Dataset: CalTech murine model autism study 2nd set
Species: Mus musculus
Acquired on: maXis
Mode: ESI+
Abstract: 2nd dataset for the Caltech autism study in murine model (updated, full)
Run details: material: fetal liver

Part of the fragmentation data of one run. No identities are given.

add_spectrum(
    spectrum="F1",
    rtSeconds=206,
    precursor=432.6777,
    peaks=[
    (195.892, 11),
    (215.998, 13),
    (270.116, 15),
    (276.992, 13),
    (320.089, 12),
    (396.240, 14),
    (422.867, 11),
    (424.808, 13),
    (430.747, 12),
    (432.678, 100)
]
)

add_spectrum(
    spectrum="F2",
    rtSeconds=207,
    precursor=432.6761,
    peaks=[
    (84.077, 15),
    (99.086, 15),
    (173.129, 15),
    (186.004, 17),
    (324.119, 14),
    (340.196, 15),
    (350.107, 17),
    (387.214, 14),
    (425.430, 20),
    (432.670, 100)
]
)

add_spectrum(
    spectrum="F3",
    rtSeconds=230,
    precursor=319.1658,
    peaks=[
    (85.027, 10),
    (94.047, 8),
    (130.066, 27),
    (176.071, 15),
    (201.128, 5),
    (215.058, 6),
    (270.129, 6),
    (288.138, 7),
    (290.127, 6),
    (319.169, 100)
]
)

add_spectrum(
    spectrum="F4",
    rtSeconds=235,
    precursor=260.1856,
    peaks=[
    (81.068, 8),
    (85.027, 32),
    (113.059, 6),
    (122.027, 7),
    (141.024, 10),
    (149.020, 10),
    (158.017, 7),
    (223.051, 10),
    (239.049, 7),
    (260.189, 100)
]
)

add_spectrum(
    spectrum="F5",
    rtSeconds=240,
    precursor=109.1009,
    peaks=[
    (86.008, 5),
    (87.005, 16),
    (95.012, 7),
    (99.011, 12),
    (109.102, 100)
]
)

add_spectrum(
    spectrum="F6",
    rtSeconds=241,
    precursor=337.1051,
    peaks=[
    (109.070, 6),
    (139.114, 14),
    (180.050, 5),
    (192.985, 6),
    (201.086, 6),
    (240.994, 6),
    (243.006, 6),
    (313.101, 5),
    (335.116, 6),
    (337.104, 100)
]
)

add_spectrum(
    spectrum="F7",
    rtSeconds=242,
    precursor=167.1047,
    peaks=[
    (81.070, 13),
    (84.959, 84),
    (85.960, 9),
    (120.981, 9),
    (125.985, 22),
    (143.998, 64),
    (145.001, 11),
    (151.096, 10),
    (162.010, 9),
    (167.104, 100)
]
)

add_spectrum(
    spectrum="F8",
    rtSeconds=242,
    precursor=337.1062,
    peaks=[
    (120.085, 14),
    (139.116, 10),
    (148.904, 10),
    (162.084, 13),
    (179.049, 14),
    (296.099, 11),
    (302.981, 10),
    (317.036, 10),
    (333.221, 9),
    (337.103, 100)
]
)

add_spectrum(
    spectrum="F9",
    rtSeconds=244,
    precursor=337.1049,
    peaks=[
    (91.055, 16),
    (121.081, 7),
    (130.072, 8),
    (193.988, 7),
    (245.109, 9),
    (262.912, 9),
    (274.853, 7),
    (276.048, 7),
    (323.055, 7),
    (337.104, 100)
]
)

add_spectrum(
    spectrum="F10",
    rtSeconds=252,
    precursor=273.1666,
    peaks=[
    (132.017, 30),
    (157.115, 15),
    (167.001, 11),
    (170.992, 9),
    (184.071, 8),
    (198.992, 12),
    (217.059, 12),
    (230.994, 10),
    (249.999, 15),
    (273.166, 100)
]
)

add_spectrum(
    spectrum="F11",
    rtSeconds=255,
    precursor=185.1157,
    peaks=[
    (75.024, 8),
    (84.957, 17),
    (113.958, 10),
    (131.973, 10),
    (160.977, 12),
    (161.965, 15),
    (163.118, 17),
    (166.078, 12),
    (179.975, 13),
    (185.113, 100)
]
)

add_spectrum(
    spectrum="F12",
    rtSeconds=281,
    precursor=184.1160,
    peaks=[
    (77.004, 21),
    (81.068, 34),
    (113.962, 41),
    (143.091, 40),
    (156.143, 27),
    (159.970, 57),
    (161.097, 51),
    (163.106, 28),
    (181.122, 21),
    (184.114, 100)
]
)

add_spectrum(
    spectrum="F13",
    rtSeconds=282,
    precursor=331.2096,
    peaks=[
    (105.032, 6),
    (131.002, 8),
    (149.062, 12),
    (168.986, 5),
    (192.988, 6),
    (266.988, 6),
    (269.248, 7),
    (283.238, 6),
    (329.192, 24),
    (331.208, 100)
]
)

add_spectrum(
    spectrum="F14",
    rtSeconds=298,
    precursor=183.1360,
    peaks=[
    (90.950, 4),
    (113.962, 5),
    (118.946, 6),
    (128.980, 5),
    (131.962, 5),
    (141.958, 9),
    (143.994, 5),
    (159.969, 18),
    (165.002, 5),
    (183.137, 100)
]
)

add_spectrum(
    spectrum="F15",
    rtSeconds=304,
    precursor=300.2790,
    peaks=[
    (140.139, 16),
    (193.091, 6),
    (196.065, 7),
    (196.991, 8),
    (211.017, 6),
    (220.946, 7),
    (229.990, 8),
    (257.015, 7),
    (283.260, 9),
    (300.280, 100)
]
)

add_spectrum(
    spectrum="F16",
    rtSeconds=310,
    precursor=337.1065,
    peaks=[
    (102.090, 8),
    (149.011, 9),
    (211.112, 9),
    (250.917, 9),
    (268.104, 8),
    (288.769, 10),
    (299.969, 8),
    (303.005, 11),
    (319.296, 8),
    (337.108, 100)
]
)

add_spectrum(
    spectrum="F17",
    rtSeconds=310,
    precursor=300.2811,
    peaks=[
    (132.006, 12),
    (140.148, 13),
    (163.042, 12),
    (175.050, 24),
    (218.075, 12),
    (230.987, 12),
    (275.210, 13),
    (288.057, 12),
    (296.142, 24),
    (300.281, 100)
]
)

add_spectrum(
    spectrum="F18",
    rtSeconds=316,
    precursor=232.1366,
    peaks=[
    (82.024, 11),
    (112.032, 17),
    (128.147, 18),
    (159.004, 12),
    (175.174, 14),
    (182.935, 13),
    (193.022, 9),
    (208.016, 11),
    (215.115, 13),
    (232.137, 100)
]
)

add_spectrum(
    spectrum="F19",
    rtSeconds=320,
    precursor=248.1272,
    peaks=[
    (131.001, 70),
    (131.051, 81),
    (149.010, 95),
    (160.114, 81),
    (182.980, 78),
    (184.117, 87),
    (202.119, 70),
    (203.130, 70),
    (206.950, 73),
    (243.116, 100)
]
)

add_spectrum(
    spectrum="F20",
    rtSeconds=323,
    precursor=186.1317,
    peaks=[
    (76.028, 7),
    (137.064, 11),
    (145.101, 17),
    (154.964, 7),
    (162.008, 8),
    (163.115, 100),
    (164.118, 10),
    (165.111, 5),
    (181.125, 28),
    (186.131, 43)
]
)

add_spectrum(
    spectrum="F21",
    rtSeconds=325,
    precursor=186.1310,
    peaks=[
    (79.022, 11),
    (131.002, 10),
    (143.992, 8),
    (145.103, 26),
    (152.027, 7),
    (163.115, 100),
    (167.985, 9),
    (180.019, 9),
    (181.124, 29),
    (186.128, 68)
]
)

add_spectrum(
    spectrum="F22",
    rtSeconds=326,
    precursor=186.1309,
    peaks=[
    (75.026, 9),
    (127.088, 19),
    (145.105, 20),
    (161.992, 9),
    (163.116, 100),
    (164.114, 21),
    (176.079, 12),
    (181.129, 43),
    (182.124, 16),
    (186.130, 84)
]
)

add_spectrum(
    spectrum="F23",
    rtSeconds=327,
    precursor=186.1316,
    peaks=[
    (75.025, 16),
    (117.070, 12),
    (127.091, 22),
    (131.005, 25),
    (160.047, 11),
    (163.117, 100),
    (163.938, 12),
    (164.063, 25),
    (181.125, 75),
    (186.131, 82)
]
)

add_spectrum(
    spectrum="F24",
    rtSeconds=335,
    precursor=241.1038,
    peaks=[
    (98.976, 11),
    (180.077, 16),
    (183.149, 12),
    (189.054, 10),
    (194.028, 9),
    (199.021, 14),
    (203.016, 10),
    (211.020, 13),
    (237.084, 9),
    (241.104, 100)
]
)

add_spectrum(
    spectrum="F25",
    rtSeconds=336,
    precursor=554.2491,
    peaks=[
    (148.003, 6),
    (337.118, 4),
    (500.214, 14),
    (501.217, 3),
    (502.279, 4),
    (518.227, 11),
    (536.234, 10),
    (537.238, 8),
    (538.288, 9),
    (554.246, 100)
]
)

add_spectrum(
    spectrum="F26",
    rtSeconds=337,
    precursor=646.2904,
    peaks=[
    (500.203, 5),
    (501.218, 5),
    (518.217, 5),
    (536.227, 9),
    (554.245, 100),
    (555.250, 27),
    (556.253, 16),
    (572.254, 6),
    (573.250, 4),
    (646.291, 3)
]
)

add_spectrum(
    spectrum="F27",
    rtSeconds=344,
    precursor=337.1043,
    peaks=[
    (153.075, 8),
    (228.007, 5),
    (243.039, 6),
    (247.089, 5),
    (253.050, 6),
    (283.009, 6),
    (292.994, 5),
    (312.957, 5),
    (319.129, 5),
    (337.105, 100)
]
)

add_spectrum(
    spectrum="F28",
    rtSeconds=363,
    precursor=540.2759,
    peaks=[
    (179.046, 44),
    (201.131, 12),
    (217.161, 22),
    (233.189, 100),
    (234.192, 13),
    (305.044, 12),
    (308.087, 84),
    (413.267, 17),
    (450.031, 12),
    (498.497, 12)
]
)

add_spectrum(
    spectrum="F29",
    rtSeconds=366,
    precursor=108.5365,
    peaks=[
    (87.003, 100),
    (90.945, 18),
    (93.024, 82),
    (96.008, 85)
]
)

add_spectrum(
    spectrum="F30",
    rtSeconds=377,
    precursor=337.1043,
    peaks=[
    (154.931, 7),
    (165.085, 7),
    (167.014, 6),
    (220.920, 7),
    (236.943, 6),
    (242.890, 7),
    (245.128, 8),
    (299.030, 6),
    (335.222, 13),
    (337.105, 100)
]
)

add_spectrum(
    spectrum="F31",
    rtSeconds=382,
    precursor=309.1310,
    peaks=[
    (80.950, 11),
    (119.011, 8),
    (137.047, 7),
    (192.929, 8),
    (250.872, 7),
    (251.072, 8),
    (263.969, 7),
    (267.070, 9),
    (297.103, 8),
    (309.130, 100)
]
)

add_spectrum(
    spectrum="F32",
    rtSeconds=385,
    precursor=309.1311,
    peaks=[
    (133.002, 9),
    (195.998, 8),
    (207.058, 6),
    (213.884, 6),
    (216.072, 6),
    (220.052, 10),
    (257.107, 6),
    (263.992, 6),
    (293.051, 6),
    (309.133, 100)
]
)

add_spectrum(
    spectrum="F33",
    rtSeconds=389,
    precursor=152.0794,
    peaks=[
    (89.060, 32),
    (97.104, 32),
    (128.983, 34),
    (129.066, 61),
    (138.067, 74),
    (139.978, 85),
    (140.057, 100),
    (141.073, 41),
    (150.074, 92),
    (152.077, 42)
]
)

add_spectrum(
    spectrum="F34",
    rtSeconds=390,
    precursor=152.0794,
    peaks=[
    (117.042, 68),
    (120.057, 39),
    (124.051, 38),
    (129.066, 97),
    (133.060, 91),
    (138.069, 56),
    (140.184, 39),
    (141.068, 38),
    (150.074, 46),
    (152.080, 100)
]
)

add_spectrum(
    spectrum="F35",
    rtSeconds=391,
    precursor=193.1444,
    peaks=[
    (82.065, 49),
    (83.073, 100),
    (84.080, 16),
    (111.964, 7),
    (112.030, 18),
    (121.068, 7),
    (138.127, 11),
    (165.008, 6),
    (166.084, 13),
    (189.087, 9)
]
)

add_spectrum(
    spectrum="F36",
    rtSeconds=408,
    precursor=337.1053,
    peaks=[
    (132.997, 10),
    (149.020, 7),
    (190.939, 10),
    (238.901, 9),
    (245.994, 11),
    (282.188, 8),
    (294.955, 8),
    (302.951, 10),
    (304.687, 7),
    (337.104, 100)
]
)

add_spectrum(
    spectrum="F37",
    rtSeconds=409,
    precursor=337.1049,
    peaks=[
    (164.094, 9),
    (167.016, 14),
    (195.954, 9),
    (262.915, 9),
    (274.014, 12),
    (281.937, 12),
    (287.030, 9),
    (290.072, 11),
    (335.154, 8),
    (337.108, 100)
]
)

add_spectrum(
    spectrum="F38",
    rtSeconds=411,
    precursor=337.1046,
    peaks=[
    (195.076, 8),
    (201.094, 9),
    (228.991, 11),
    (233.089, 9),
    (282.054, 10),
    (299.993, 9),
    (301.967, 11),
    (313.203, 9),
    (335.219, 16),
    (337.105, 100)
]
)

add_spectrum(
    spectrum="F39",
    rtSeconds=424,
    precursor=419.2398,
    peaks=[
    (120.081, 16),
    (171.124, 15),
    (236.122, 14),
    (237.010, 16),
    (274.884, 16),
    (279.978, 13),
    (281.070, 17),
    (282.986, 19),
    (305.971, 14),
    (419.239, 100)
]
)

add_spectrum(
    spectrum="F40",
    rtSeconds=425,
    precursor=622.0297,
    peaks=[
    (243.944, 4),
    (246.916, 4),
    (289.943, 4),
    (351.961, 5),
    (393.965, 4),
    (475.990, 7),
    (530.996, 4),
    (540.007, 10),
    (558.005, 4),
    (622.025, 100)
]
)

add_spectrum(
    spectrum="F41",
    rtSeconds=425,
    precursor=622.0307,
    peaks=[
    (246.923, 5),
    (247.934, 6),
    (269.941, 3),
    (290.925, 4),
    (354.938, 4),
    (393.970, 4),
    (475.997, 7),
    (540.001, 7),
    (558.019, 4),
    (622.028, 100)
]
)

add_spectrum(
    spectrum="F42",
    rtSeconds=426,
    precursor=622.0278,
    peaks=[
    (245.940, 5),
    (287.953, 4),
    (331.956, 4),
    (353.960, 4),
    (394.941, 3),
    (415.971, 3),
    (478.000, 5),
    (540.008, 5),
    (558.014, 3),
    (622.029, 100)
]
)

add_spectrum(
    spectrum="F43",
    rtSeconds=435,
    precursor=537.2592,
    peaks=[
    (119.054, 5),
    (119.086, 82),
    (120.087, 9),
    (123.055, 93),
    (135.080, 25),
    (281.135, 12),
    (415.210, 100),
    (416.213, 15),
    (417.216, 5),
    (537.256, 5)
]
)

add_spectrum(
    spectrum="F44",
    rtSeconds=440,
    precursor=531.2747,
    peaks=[
    (118.087, 48),
    (119.085, 86),
    (120.090, 18),
    (133.063, 32),
    (263.128, 38),
    (366.057, 17),
    (397.201, 13),
    (437.196, 100),
    (438.202, 39),
    (531.277, 35)
]
)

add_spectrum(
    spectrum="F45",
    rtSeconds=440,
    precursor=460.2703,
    peaks=[
    (119.085, 100),
    (135.081, 18),
    (147.062, 8),
    (217.132, 9),
    (264.039, 8),
    (281.141, 10),
    (387.090, 8),
    (415.216, 25),
    (416.223, 9),
    (460.266, 38)
]
)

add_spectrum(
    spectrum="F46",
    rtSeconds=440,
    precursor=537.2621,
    peaks=[
    (119.085, 84),
    (123.054, 100),
    (135.083, 33),
    (141.865, 28),
    (147.069, 14),
    (151.986, 17),
    (380.959, 14),
    (415.211, 90),
    (416.219, 28),
    (432.516, 13)
]
)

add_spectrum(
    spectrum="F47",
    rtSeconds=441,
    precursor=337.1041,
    peaks=[
    (135.000, 11),
    (169.016, 11),
    (229.959, 11),
    (233.953, 11),
    (240.937, 11),
    (268.984, 11),
    (318.061, 16),
    (334.895, 11),
    (335.220, 13),
    (337.106, 100)
]
)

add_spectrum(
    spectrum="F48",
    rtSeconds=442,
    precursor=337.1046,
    peaks=[
    (102.968, 8),
    (205.985, 10),
    (221.150, 9),
    (241.014, 9),
    (247.128, 8),
    (289.107, 7),
    (300.070, 10),
    (335.113, 11),
    (335.217, 21),
    (337.106, 100)
]
)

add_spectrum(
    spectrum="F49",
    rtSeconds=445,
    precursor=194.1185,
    peaks=[
    (97.063, 8),
    (130.986, 9),
    (159.015, 10),
    (167.980, 9),
    (170.006, 8),
    (178.049, 9),
    (185.023, 8),
    (190.987, 9),
    (192.011, 9),
    (194.115, 100)
]
)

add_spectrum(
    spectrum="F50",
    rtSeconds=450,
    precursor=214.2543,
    peaks=[
    (125.970, 6),
    (125.987, 8),
    (141.031, 9),
    (149.013, 7),
    (149.940, 11),
    (162.007, 6),
    (183.021, 10),
    (191.040, 5),
    (201.079, 10),
    (214.256, 100)
]
)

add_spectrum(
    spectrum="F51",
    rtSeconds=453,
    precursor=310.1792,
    peaks=[
    (156.074, 12),
    (169.053, 12),
    (213.151, 9),
    (249.096, 8),
    (253.140, 11),
    (254.017, 8),
    (255.034, 12),
    (263.188, 12),
    (298.158, 13),
    (310.182, 100)
]
)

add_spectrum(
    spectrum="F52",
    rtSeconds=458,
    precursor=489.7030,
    peaks=[
    (104.069, 22),
    (184.074, 100),
    (313.273, 18),
    (445.187, 17),
    (447.018, 17),
    (462.023, 16),
    (467.206, 20),
    (481.195, 19),
    (483.765, 16),
    (489.702, 97)
]
)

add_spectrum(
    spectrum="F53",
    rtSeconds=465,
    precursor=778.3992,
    peaks=[
    (152.071, 6),
    (188.093, 12),
    (313.276, 51),
    (314.279, 7),
    (514.296, 12),
    (532.303, 28),
    (533.308, 11),
    (742.382, 6),
    (760.385, 10),
    (778.398, 100)
]
)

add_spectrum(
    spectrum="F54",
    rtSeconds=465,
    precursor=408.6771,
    peaks=[
    (86.059, 11),
    (148.125, 10),
    (188.091, 10),
    (239.232, 13),
    (239.999, 12),
    (314.272, 11),
    (335.224, 12),
    (380.040, 11),
    (399.671, 20),
    (408.678, 100)
]
)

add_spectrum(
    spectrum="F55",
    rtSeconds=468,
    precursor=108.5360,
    peaks=[
    (77.003, 12),
    (97.007, 9),
    (97.516, 8),
    (98.512, 100)
]
)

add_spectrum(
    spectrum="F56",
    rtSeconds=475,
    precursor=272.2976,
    peaks=[
    (136.008, 12),
    (149.057, 11),
    (191.936, 10),
    (206.056, 13),
    (226.087, 10),
    (228.976, 9),
    (248.141, 13),
    (252.047, 9),
    (257.039, 10),
    (272.297, 100)
]
)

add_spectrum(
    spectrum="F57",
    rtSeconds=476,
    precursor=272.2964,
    peaks=[
    (97.099, 9),
    (135.003, 12),
    (181.013, 11),
    (215.143, 15),
    (223.021, 11),
    (226.976, 13),
    (229.980, 9),
    (239.153, 15),
    (254.283, 9),
    (272.295, 100)
]
)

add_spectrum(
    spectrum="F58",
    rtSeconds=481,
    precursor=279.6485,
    peaks=[
    (86.092, 26),
    (104.107, 100),
    (118.922, 37),
    (130.985, 24),
    (133.066, 26),
    (149.014, 42),
    (171.038, 22),
    (184.077, 55),
    (240.096, 47),
    (258.016, 34)
]
)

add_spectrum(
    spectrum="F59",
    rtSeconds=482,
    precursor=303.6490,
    peaks=[
    (84.046, 37),
    (86.096, 100),
    (104.109, 65),
    (112.990, 39),
    (130.999, 42),
    (139.031, 53),
    (162.945, 69),
    (177.166, 40),
    (184.070, 92),
    (287.018, 53)
]
)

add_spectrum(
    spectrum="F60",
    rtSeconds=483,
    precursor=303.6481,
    peaks=[
    (79.054, 53),
    (95.085, 45),
    (149.011, 45),
    (161.047, 60),
    (184.075, 100),
    (185.069, 45),
    (186.990, 52),
    (240.106, 74),
    (262.969, 48),
    (280.142, 47)
]
)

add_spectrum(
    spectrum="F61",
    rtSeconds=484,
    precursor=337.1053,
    peaks=[
    (104.108, 9),
    (133.084, 7),
    (145.003, 11),
    (193.988, 8),
    (207.094, 10),
    (271.990, 7),
    (277.121, 8),
    (320.301, 7),
    (335.212, 8),
    (337.106, 100)
]
)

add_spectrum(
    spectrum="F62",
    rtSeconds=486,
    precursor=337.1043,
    peaks=[
    (81.071, 10),
    (89.060, 9),
    (130.980, 10),
    (149.015, 9),
    (215.136, 9),
    (244.928, 10),
    (271.841, 15),
    (332.205, 11),
    (335.070, 9),
    (337.106, 100)
]
)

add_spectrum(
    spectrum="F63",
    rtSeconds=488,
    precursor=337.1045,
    peaks=[
    (95.087, 9),
    (132.100, 8),
    (174.024, 6),
    (187.111, 10),
    (209.057, 8),
    (220.064, 8),
    (267.017, 7),
    (272.154, 6),
    (328.958, 6),
    (337.105, 100)
]
)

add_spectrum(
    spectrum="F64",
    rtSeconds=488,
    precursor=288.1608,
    peaks=[
    (88.038, 31),
    (145.017, 26),
    (150.042, 29),
    (174.063, 26),
    (184.073, 100),
    (187.022, 28),
    (240.095, 35),
    (267.861, 37),
    (277.156, 93),
    (286.174, 42)
]
)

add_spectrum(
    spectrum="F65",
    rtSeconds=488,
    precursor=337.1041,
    peaks=[
    (81.068, 9),
    (187.109, 10),
    (227.882, 11),
    (252.123, 10),
    (256.962, 10),
    (261.051, 9),
    (313.208, 9),
    (328.654, 8),
    (335.166, 10),
    (337.108, 100)
]
)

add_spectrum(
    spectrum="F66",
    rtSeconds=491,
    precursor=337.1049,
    peaks=[
    (85.099, 10),
    (161.959, 11),
    (165.083, 9),
    (178.997, 9),
    (179.063, 10),
    (222.159, 11),
    (275.111, 12),
    (318.799, 10),
    (335.129, 9),
    (337.106, 100)
]
)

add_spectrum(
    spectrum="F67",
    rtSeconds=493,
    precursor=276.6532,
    peaks=[
    (149.014, 59),
    (159.004, 90),
    (170.922, 82),
    (198.970, 82),
    (220.948, 67),
    (221.120, 100),
    (227.095, 72),
    (228.973, 87),
    (261.220, 97),
    (264.105, 62)
]
)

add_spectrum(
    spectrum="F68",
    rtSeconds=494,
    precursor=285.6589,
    peaks=[
    (104.110, 19),
    (112.992, 20),
    (118.918, 29),
    (119.084, 27),
    (163.017, 26),
    (184.073, 76),
    (198.968, 21),
    (254.994, 21),
    (267.886, 22),
    (277.159, 100)
]
)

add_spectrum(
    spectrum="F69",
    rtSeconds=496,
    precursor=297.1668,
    peaks=[
    (113.133, 70),
    (184.080, 81),
    (208.824, 67),
    (208.973, 69),
    (237.996, 67),
    (240.098, 100),
    (256.005, 78),
    (277.153, 94),
    (282.255, 87),
    (286.164, 69)
]
)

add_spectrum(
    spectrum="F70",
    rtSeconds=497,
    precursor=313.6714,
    peaks=[
    (134.061, 8),
    (135.118, 7),
    (149.012, 7),
    (149.059, 11),
    (162.947, 7),
    (167.045, 9),
    (184.072, 20),
    (277.156, 45),
    (286.162, 8),
    (313.672, 100)
]
)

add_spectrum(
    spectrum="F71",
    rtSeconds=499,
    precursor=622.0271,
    peaks=[
    (104.106, 5),
    (247.928, 5),
    (283.021, 4),
    (329.956, 6),
    (393.974, 6),
    (459.244, 4),
    (540.011, 7),
    (619.363, 8),
    (620.369, 7),
    (622.031, 100)
]
)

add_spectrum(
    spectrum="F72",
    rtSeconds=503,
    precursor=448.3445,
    peaks=[
    (95.085, 9),
    (144.103, 7),
    (201.045, 8),
    (228.979, 8),
    (243.903, 7),
    (257.042, 9),
    (305.014, 9),
    (334.201, 7),
    (417.144, 7),
    (448.341, 100)
]
)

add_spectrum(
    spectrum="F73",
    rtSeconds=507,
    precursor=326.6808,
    peaks=[
    (121.102, 25),
    (184.076, 83),
    (216.982, 76),
    (251.119, 25),
    (281.278, 44),
    (290.161, 100),
    (290.889, 44),
    (292.148, 24),
    (314.073, 44),
    (326.680, 44)
]
)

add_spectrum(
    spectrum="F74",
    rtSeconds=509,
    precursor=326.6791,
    peaks=[
    (104.107, 38),
    (171.000, 26),
    (184.074, 27),
    (210.964, 24),
    (228.979, 37),
    (229.845, 33),
    (289.694, 31),
    (290.161, 100),
    (301.168, 29),
    (321.221, 44)
]
)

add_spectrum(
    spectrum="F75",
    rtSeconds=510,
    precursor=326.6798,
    peaks=[
    (97.100, 56),
    (186.103, 67),
    (194.910, 71),
    (210.971, 53),
    (232.795, 60),
    (240.096, 89),
    (256.004, 76),
    (259.041, 73),
    (281.156, 100),
    (290.163, 69)
]
)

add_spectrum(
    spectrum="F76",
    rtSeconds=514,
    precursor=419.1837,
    peaks=[
    (184.072, 7),
    (255.865, 8),
    (323.018, 8),
    (348.771, 9),
    (353.057, 7),
    (398.728, 6),
    (416.296, 9),
    (417.267, 8),
    (417.510, 9),
    (419.181, 100)
]
)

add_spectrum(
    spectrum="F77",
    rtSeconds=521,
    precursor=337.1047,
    peaks=[
    (142.012, 14),
    (151.074, 9),
    (164.081, 8),
    (252.948, 9),
    (262.111, 9),
    (265.914, 12),
    (272.887, 8),
    (297.936, 10),
    (309.102, 8),
    (337.101, 100)
]
)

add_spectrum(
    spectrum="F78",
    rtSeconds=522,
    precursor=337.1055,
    peaks=[
    (162.000, 10),
    (181.085, 12),
    (185.089, 10),
    (229.113, 9),
    (233.058, 12),
    (319.145, 10),
    (335.128, 16),
    (335.204, 8),
    (335.305, 9),
    (337.102, 100)
]
)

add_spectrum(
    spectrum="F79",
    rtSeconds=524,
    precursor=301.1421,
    peaks=[
    (116.019, 4),
    (136.126, 4),
    (189.966, 5),
    (201.076, 6),
    (214.233, 5),
    (228.979, 5),
    (240.098, 4),
    (254.254, 11),
    (275.154, 5),
    (301.145, 100)
]
)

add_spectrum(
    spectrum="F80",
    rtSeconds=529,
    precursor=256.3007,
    peaks=[
    (149.011, 74),
    (210.928, 43),
    (211.109, 80),
    (216.752, 60),
    (220.127, 69),
    (223.061, 100)
]
)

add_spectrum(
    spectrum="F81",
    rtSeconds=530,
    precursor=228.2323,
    peaks=[
    (83.037, 7),
    (83.086, 7),
    (115.039, 14),
    (119.978, 7),
    (152.979, 10),
    (154.943, 8),
    (155.965, 6),
    (163.965, 10),
    (186.994, 8),
    (228.233, 100)
]
)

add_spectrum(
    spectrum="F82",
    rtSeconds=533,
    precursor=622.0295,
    peaks=[
    (184.074, 20),
    (203.053, 4),
    (245.936, 9),
    (329.958, 5),
    (331.953, 9),
    (341.305, 4),
    (413.981, 4),
    (558.017, 8),
    (619.372, 4),
    (622.029, 100)
]
)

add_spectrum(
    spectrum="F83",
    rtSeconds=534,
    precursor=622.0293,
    peaks=[
    (184.076, 12),
    (245.940, 4),
    (283.020, 10),
    (393.973, 9),
    (413.973, 5),
    (461.258, 5),
    (540.004, 11),
    (558.012, 7),
    (619.374, 7),
    (622.029, 100)
]
)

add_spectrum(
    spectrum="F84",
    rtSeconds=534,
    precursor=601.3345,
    peaks=[
    (98.983, 4),
    (155.010, 11),
    (173.019, 5),
    (341.307, 100),
    (342.310, 30),
    (557.660, 5),
    (565.317, 6),
    (583.326, 28),
    (584.333, 4),
    (598.386, 5)
]
)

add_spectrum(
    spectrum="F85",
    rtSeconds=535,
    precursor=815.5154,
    peaks=[
    (184.074, 25),
    (282.238, 2),
    (463.257, 3),
    (729.412, 3),
    (730.420, 2),
    (754.145, 2),
    (811.556, 4),
    (812.984, 2),
    (813.692, 4),
    (815.514, 100)
]
)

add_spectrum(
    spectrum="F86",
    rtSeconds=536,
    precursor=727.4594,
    peaks=[
    (145.101, 1),
    (184.076, 3),
    (200.100, 2),
    (248.217, 1),
    (391.214, 1),
    (639.282, 1),
    (641.343, 2),
    (723.507, 1),
    (724.507, 2),
    (727.461, 100)
]
)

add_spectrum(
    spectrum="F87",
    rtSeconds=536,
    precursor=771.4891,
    peaks=[
    (88.030, 1),
    (184.071, 3),
    (287.145, 1),
    (658.034, 1),
    (685.332, 1),
    (685.372, 2),
    (686.394, 1),
    (767.541, 2),
    (768.549, 3),
    (771.487, 100)
]
)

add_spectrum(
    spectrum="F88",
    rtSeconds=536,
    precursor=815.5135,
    peaks=[
    (184.074, 17),
    (215.090, 1),
    (623.517, 2),
    (767.282, 1),
    (811.572, 4),
    (812.546, 2),
    (812.612, 2),
    (813.574, 2),
    (813.691, 6),
    (815.513, 100)
]
)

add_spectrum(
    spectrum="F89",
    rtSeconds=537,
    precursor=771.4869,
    peaks=[
    (184.070, 1),
    (243.118, 1),
    (339.302, 2),
    (419.236, 2),
    (477.229, 1),
    (524.286, 1),
    (627.534, 1),
    (686.393, 1),
    (767.545, 1),
    (771.487, 100)
]
)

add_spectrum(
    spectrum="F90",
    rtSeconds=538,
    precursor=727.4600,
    peaks=[
    (184.077, 1),
    (259.118, 2),
    (347.173, 1),
    (434.922, 1),
    (463.250, 2),
    (495.248, 1),
    (639.292, 3),
    (641.362, 1),
    (725.410, 1),
    (727.462, 100)
]
)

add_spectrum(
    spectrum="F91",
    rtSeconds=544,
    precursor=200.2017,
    peaks=[
    (84.080, 9),
    (98.095, 6),
    (98.985, 4),
    (135.007, 10),
    (147.865, 7),
    (179.018, 11),
    (200.203, 100)
]
)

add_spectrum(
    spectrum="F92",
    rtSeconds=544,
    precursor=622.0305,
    peaks=[
    (184.076, 8),
    (288.932, 4),
    (331.962, 5),
    (471.801, 5),
    (475.994, 7),
    (477.990, 7),
    (540.003, 14),
    (619.374, 5),
    (620.379, 5),
    (622.030, 100)
]
)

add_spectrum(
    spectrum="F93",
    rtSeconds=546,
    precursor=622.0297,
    peaks=[
    (184.066, 8),
    (185.948, 4),
    (265.943, 5),
    (287.948, 4),
    (393.973, 13),
    (477.992, 8),
    (540.012, 14),
    (558.009, 7),
    (599.218, 4),
    (622.030, 100)
]
)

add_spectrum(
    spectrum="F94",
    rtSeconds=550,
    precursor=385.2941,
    peaks=[
    (81.073, 9),
    (95.082, 9),
    (260.952, 10),
    (286.290, 12),
    (310.291, 10),
    (320.142, 12),
    (338.003, 14),
    (339.124, 11),
    (374.029, 10),
    (385.295, 100)
]
)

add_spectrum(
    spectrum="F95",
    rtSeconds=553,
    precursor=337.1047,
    peaks=[
    (168.053, 46),
    (199.023, 68),
    (211.048, 49),
    (219.961, 44),
    (221.003, 47),
    (275.002, 54),
    (289.179, 100),
    (298.935, 100),
    (303.682, 46),
    (335.248, 46)
]
)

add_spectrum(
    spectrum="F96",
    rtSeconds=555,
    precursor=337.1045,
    peaks=[
    (85.101, 15),
    (167.024, 12),
    (212.966, 10),
    (220.977, 10),
    (253.893, 13),
    (254.094, 10),
    (295.219, 10),
    (298.955, 11),
    (335.258, 13),
    (337.108, 100)
]
)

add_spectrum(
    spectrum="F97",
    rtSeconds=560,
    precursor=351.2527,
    peaks=[
    (95.021, 5),
    (118.128, 6),
    (137.043, 6),
    (151.090, 9),
    (229.120, 6),
    (240.879, 5),
    (260.947, 6),
    (331.300, 7),
    (349.243, 7),
    (351.254, 100)
]
)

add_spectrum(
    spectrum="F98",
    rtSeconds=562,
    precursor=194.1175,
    peaks=[
    (79.053, 13),
    (84.043, 12),
    (134.961, 8),
    (135.046, 30),
    (176.031, 5),
    (190.984, 9),
    (194.120, 100)
]
)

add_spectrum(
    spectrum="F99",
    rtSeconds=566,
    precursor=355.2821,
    peaks=[
    (131.089, 5),
    (173.023, 5),
    (177.091, 7),
    (238.097, 6),
    (296.940, 5),
    (325.935, 7),
    (331.313, 20),
    (333.839, 7),
    (353.304, 6),
    (355.280, 100)
]
)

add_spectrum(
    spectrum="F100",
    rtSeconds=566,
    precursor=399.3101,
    peaks=[
    (87.042, 6),
    (175.984, 6),
    (184.076, 11),
    (269.218, 6),
    (284.986, 7),
    (289.695, 9),
    (360.120, 7),
    (392.844, 8),
    (396.700, 7),
    (399.307, 100)
]
)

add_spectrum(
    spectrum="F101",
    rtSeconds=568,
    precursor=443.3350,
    peaks=[
    (80.948, 4),
    (184.074, 14),
    (207.052, 4),
    (257.089, 4),
    (268.263, 4),
    (330.974, 4),
    (340.019, 4),
    (382.298, 5),
    (431.820, 6),
    (443.333, 100)
]
)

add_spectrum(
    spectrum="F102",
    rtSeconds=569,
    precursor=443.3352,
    peaks=[
    (209.110, 5),
    (328.204, 6),
    (356.235, 6),
    (370.080, 6),
    (397.199, 7),
    (409.188, 6),
    (424.021, 6),
    (425.226, 6),
    (426.283, 6),
    (443.334, 100)
]
)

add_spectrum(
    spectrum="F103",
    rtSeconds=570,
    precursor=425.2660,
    peaks=[
    (85.027, 23),
    (113.003, 6),
    (144.103, 5),
    (161.924, 5),
    (184.073, 8),
    (221.122, 6),
    (289.111, 5),
    (298.255, 7),
    (365.903, 7),
    (425.270, 100)
]
)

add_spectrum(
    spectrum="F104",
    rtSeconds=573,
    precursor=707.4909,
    peaks=[
    (172.950, 4),
    (184.074, 24),
    (209.045, 4),
    (441.746, 4),
    (503.294, 3),
    (644.008, 3),
    (651.988, 3),
    (704.485, 4),
    (704.523, 5),
    (707.492, 100)
]
)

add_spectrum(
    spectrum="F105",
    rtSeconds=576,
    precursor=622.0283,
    peaks=[
    (184.073, 8),
    (272.944, 3),
    (331.955, 4),
    (361.195, 4),
    (393.977, 4),
    (540.012, 6),
    (619.376, 10),
    (619.440, 100),
    (620.442, 26),
    (622.026, 73)
]
)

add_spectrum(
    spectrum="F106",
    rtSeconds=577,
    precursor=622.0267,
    peaks=[
    (184.071, 6),
    (190.094, 5),
    (228.234, 4),
    (373.965, 4),
    (401.283, 4),
    (413.977, 4),
    (540.004, 13),
    (619.442, 46),
    (620.452, 15),
    (622.034, 100)
]
)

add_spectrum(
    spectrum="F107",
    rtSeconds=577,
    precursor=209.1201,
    peaks=[
    (82.981, 17),
    (91.052, 13),
    (97.989, 12),
    (131.001, 20),
    (143.998, 17),
    (149.011, 25),
    (167.015, 20),
    (176.154, 14),
    (184.994, 14),
    (209.121, 100)
]
)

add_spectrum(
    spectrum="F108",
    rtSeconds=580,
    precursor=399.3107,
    peaks=[
    (118.075, 4),
    (125.001, 5),
    (131.003, 4),
    (132.946, 3),
    (187.114, 3),
    (287.146, 5),
    (299.172, 4),
    (304.334, 4),
    (331.220, 5),
    (399.309, 100)
]
)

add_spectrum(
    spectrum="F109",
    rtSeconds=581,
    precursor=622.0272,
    peaks=[
    (185.945, 4),
    (245.937, 6),
    (246.921, 5),
    (331.962, 4),
    (337.212, 4),
    (373.960, 5),
    (540.026, 6),
    (619.439, 17),
    (620.439, 7),
    (622.025, 100)
]
)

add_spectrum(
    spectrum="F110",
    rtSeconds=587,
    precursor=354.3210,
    peaks=[
    (77.001, 18),
    (147.083, 13),
    (184.065, 14),
    (254.152, 14),
    (279.244, 15),
    (305.788, 14),
    (331.305, 44),
    (332.303, 16),
    (349.277, 14),
    (354.320, 100)
]
)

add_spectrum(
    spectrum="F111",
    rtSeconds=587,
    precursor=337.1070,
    peaks=[
    (132.993, 6),
    (171.016, 6),
    (203.040, 5),
    (220.809, 5),
    (246.990, 6),
    (282.700, 5),
    (298.100, 6),
    (313.027, 9),
    (335.252, 11),
    (337.104, 100)
]
)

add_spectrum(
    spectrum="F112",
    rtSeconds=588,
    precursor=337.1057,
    peaks=[
    (120.860, 14),
    (125.018, 9),
    (134.831, 11),
    (151.002, 9),
    (221.092, 9),
    (241.024, 9),
    (246.984, 13),
    (247.873, 10),
    (335.262, 13),
    (337.103, 100)
]
)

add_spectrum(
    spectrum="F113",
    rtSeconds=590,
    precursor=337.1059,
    peaks=[
    (130.886, 9),
    (149.014, 9),
    (251.956, 13),
    (252.930, 10),
    (289.979, 9),
    (303.094, 9),
    (335.157, 12),
    (335.233, 9),
    (335.257, 10),
    (337.105, 100)
]
)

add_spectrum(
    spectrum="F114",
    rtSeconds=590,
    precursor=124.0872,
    peaks=[
    (115.962, 45),
    (124.088, 100)
]
)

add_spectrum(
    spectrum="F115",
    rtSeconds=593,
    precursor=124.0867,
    peaks=[
    (105.043, 22),
    (124.088, 100)
]
)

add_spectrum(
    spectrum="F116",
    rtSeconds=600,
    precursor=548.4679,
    peaks=[
    (146.022, 15),
    (184.075, 16),
    (219.159, 25),
    (219.185, 12),
    (270.281, 55),
    (312.187, 12),
    (411.336, 14),
    (505.223, 12),
    (545.380, 13),
    (548.468, 100)
]
)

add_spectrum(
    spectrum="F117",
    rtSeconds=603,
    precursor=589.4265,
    peaks=[
    (184.078, 3),
    (407.018, 4),
    (418.312, 3),
    (422.302, 3),
    (426.336, 3),
    (467.327, 3),
    (531.660, 3),
    (586.225, 4),
    (587.552, 20),
    (589.428, 100)
]
)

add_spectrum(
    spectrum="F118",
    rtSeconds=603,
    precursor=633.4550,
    peaks=[
    (148.040, 4),
    (175.149, 4),
    (274.096, 4),
    (292.109, 4),
    (427.367, 4),
    (522.715, 5),
    (628.183, 4),
    (631.402, 5),
    (631.543, 5),
    (633.457, 100)
]
)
